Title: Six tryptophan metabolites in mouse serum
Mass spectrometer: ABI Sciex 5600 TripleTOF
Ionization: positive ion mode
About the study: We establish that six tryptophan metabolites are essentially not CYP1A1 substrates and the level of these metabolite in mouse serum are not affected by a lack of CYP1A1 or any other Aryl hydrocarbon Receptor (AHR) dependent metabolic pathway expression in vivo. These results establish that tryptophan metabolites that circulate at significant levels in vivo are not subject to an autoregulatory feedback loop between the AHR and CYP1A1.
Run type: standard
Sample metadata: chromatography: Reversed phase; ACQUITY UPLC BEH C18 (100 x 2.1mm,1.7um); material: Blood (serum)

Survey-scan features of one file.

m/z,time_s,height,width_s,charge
63.9976,88,1.5e4,7,1
256.9598,88,3.7e3,7,-
101.0029,88,3.6e3,7,1
195.9489,88,3.1e3,7,-
62.9896,88,2.3e3,7,-
61.0104,88,2.1e3,7,-
178.9462,88,1.9e3,7,-
223.9438,88,1.9e3,7,-
245.9684,88,1.5e3,10,-
79.0208,90,4.2e4,10,1
240.9874,90,2.1e3,7,-
112.9554,98,1.5e3,641,-
130.9659,109,2.1e3,487,-
127.0730,171,2.1e3,7,-
195.0808,259,1.2e4,7,1
169.1195,356,1.3e4,7,-
111.1166,356,7.1e3,7,-
69.0695,356,2.3e3,7,-
167.1044,423,3.0e3,7,-
109.1009,425,2.8e3,7,-
180.0956,440,3.7e3,7,-
149.0445,444,1.1e4,7,-
321.1307,444,4.1e3,10,1
150.0446,444,1.9e3,7,-
185.1146,459,4.9e3,10,-
331.2094,520,1.6e3,17,1
183.1351,580,2.5e3,7,-
213.1097,604,2.5e4,10,1
191.1276,604,2.0e3,10,-
211.1328,611,4.9e3,10,1
233.1145,611,4.6e3,10,1
246.2427,613,4.4e3,10,-
226.1805,623,1.8e3,10,1
277.0417,630,2.8e4,10,1
299.0234,630,7.2e3,10,-
301.0202,630,2.8e3,7,-
319.1613,632,1.7e3,14,1
339.0556,684,1.8e3,7,-
281.0514,684,1.5e3,14,-
250.1779,701,6.2e3,14,1
228.1960,701,3.5e3,14,1
281.0509,708,5.1e3,7,-
339.0547,708,4.2e3,7,-
223.0637,722,1.4e4,10,-
263.0567,722,2.9e3,10,-
274.2740,725,6.0e4,12,1
526.2926,725,1.7e3,17,1
230.2475,727,2.0e3,7,-
309.1314,734,1.8e4,10,1
272.2589,734,1.8e3,7,-
353.1573,737,5.2e3,10,1
397.1833,739,7.6e3,12,1
392.2279,739,2.2e3,29,1
441.2096,741,4.3e3,19,1
436.2543,741,2.7e3,14,-
485.2363,744,1.8e3,14,-
223.0631,744,1.8e3,14,-
526.2934,748,4.9e3,10,1
415.2124,767,8.9e3,10,-
460.2706,767,3.8e3,10,-
241.1408,772,3.1e3,10,-
350.2546,775,3.5e3,10,-
796.5333,775,1.5e3,33,-
398.7625,782,2.1e3,86,-
415.2120,784,4.1e4,7,1
437.1941,784,4.0e4,7,1
460.2696,784,1.2e4,7,1
500.2775,784,2.8e3,24,1
195.1016,789,3.3e3,10,-
872.5407,789,1.9e3,36,-
167.0702,789,1.8e3,12,-
780.5518,794,3.4e4,76,1
848.5421,796,2.1e3,45,-
407.7488,796,1.5e3,64,-
759.5732,798,2.1e5,38,1
768.5514,798,2.0e3,50,-
478.2934,801,4.1e3,19,1
249.1853,801,1.7e3,10,-
864.5165,803,1.7e3,38,-
758.5695,806,2.3e5,67,-
761.5786,806,6.0e3,69,-
756.1570,806,2.4e3,17,-
385.2751,806,1.6e3,33,-
526.2929,808,2.4e4,33,1
496.3397,808,7.2e3,55,1
568.3397,808,6.8e3,38,1
542.3224,808,2.6e3,40,1
823.5606,808,1.9e3,14,-
764.5236,808,1.9e3,59,-
548.2740,808,1.6e3,40,-
124.9639,808,1.6e3,321,-
520.3396,810,1.8e4,14,1
522.3540,810,5.2e3,50,-
544.3398,810,5.1e3,43,1
880.4720,810,1.5e3,31,-
502.2934,813,7.8e3,36,1
432.8862,813,3.7e3,7,-
370.3552,815,1.5e4,162,1
748.5280,815,6.0e3,83,-
851.5810,815,1.9e3,12,-
